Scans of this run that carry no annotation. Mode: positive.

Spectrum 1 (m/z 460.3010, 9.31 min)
{[133.084]=7 [144.078]=5 [177.113]=8 [221.136]=7 [324.324]=5 [377.214]=9 [457.306]=4 [457.784]=6 [460.301]=100}

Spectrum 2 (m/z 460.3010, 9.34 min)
{[133.086]=5 [144.075]=3 [217.105]=3 [333.187]=4 [375.190]=4 [377.216]=5 [419.221]=3 [437.240]=3 [438.231]=3 [457.279]=3 [457.791]=3 [460.301]=100}

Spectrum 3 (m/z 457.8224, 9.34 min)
{[133.085]=91 [144.076]=48 [166.092]=40 [177.113]=90 [188.103]=35 [289.162]=39 [333.188]=100 [377.216]=68 [391.200]=44 [419.218]=40 [437.228]=47}

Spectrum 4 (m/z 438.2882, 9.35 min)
{[435.276]=7 [436.285]=6 [438.287]=100}

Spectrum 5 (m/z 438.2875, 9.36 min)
{[435.786]=8 [438.287]=100}

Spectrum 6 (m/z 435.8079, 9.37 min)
{[133.086]=87 [144.077]=100 [177.112]=53 [333.189]=76}

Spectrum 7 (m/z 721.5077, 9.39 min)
{[721.507]=100}

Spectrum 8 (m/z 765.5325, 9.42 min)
{[765.532]=100}

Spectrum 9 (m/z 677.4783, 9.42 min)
{[177.113]=1 [677.480]=100}

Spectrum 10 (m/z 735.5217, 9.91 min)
{[735.522]=100}

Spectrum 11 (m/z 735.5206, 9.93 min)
{[735.522]=100}

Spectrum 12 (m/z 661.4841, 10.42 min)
{[661.485]=100}

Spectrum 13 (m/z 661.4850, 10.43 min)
{[661.358]=1 [661.487]=100}

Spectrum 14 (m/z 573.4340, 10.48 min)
{[573.434]=100}

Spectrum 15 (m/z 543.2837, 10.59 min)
{[258.169]=4 [283.266]=4 [399.171]=7 [400.168]=4 [457.173]=4 [458.187]=4 [543.283]=100}

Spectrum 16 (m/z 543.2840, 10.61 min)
{[258.177]=5 [399.169]=11 [457.173]=5 [543.284]=100}

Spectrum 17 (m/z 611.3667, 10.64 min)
{[185.117]=6 [323.138]=4 [467.253]=45 [468.256]=10 [469.261]=4 [523.314]=11 [524.315]=5 [611.367]=100}

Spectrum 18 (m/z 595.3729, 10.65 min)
{[146.981]=10 [451.259]=11 [452.260]=8 [507.326]=10 [509.262]=6 [595.371]=100}

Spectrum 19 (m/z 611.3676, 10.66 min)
{[146.980]=3 [185.113]=7 [247.076]=3 [283.261]=3 [323.138]=3 [467.252]=49 [468.258]=17 [469.261]=3 [523.317]=9 [524.314]=4 [611.366]=100}

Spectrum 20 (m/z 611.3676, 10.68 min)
{[185.113]=12 [467.254]=69 [468.259]=18 [469.257]=5 [523.314]=6 [524.322]=5 [611.367]=100}

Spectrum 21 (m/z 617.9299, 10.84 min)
{[133.084]=22 [144.079]=36 [166.088]=17 [177.110]=19 [421.237]=11 [471.323]=14 [615.443]=100}

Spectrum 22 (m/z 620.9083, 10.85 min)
{[133.084]=6 [166.089]=7 [177.111]=6 [188.101]=6 [221.139]=6 [377.216]=7 [617.456]=6 [620.909]=100}

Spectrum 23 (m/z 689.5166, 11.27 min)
{[689.517]=100}

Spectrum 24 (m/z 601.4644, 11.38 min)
{[601.463]=100}

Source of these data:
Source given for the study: Homo sapiens
Instrument: maXis
Material: child mattress dust
Health: asthma
Project: Mattress Dust
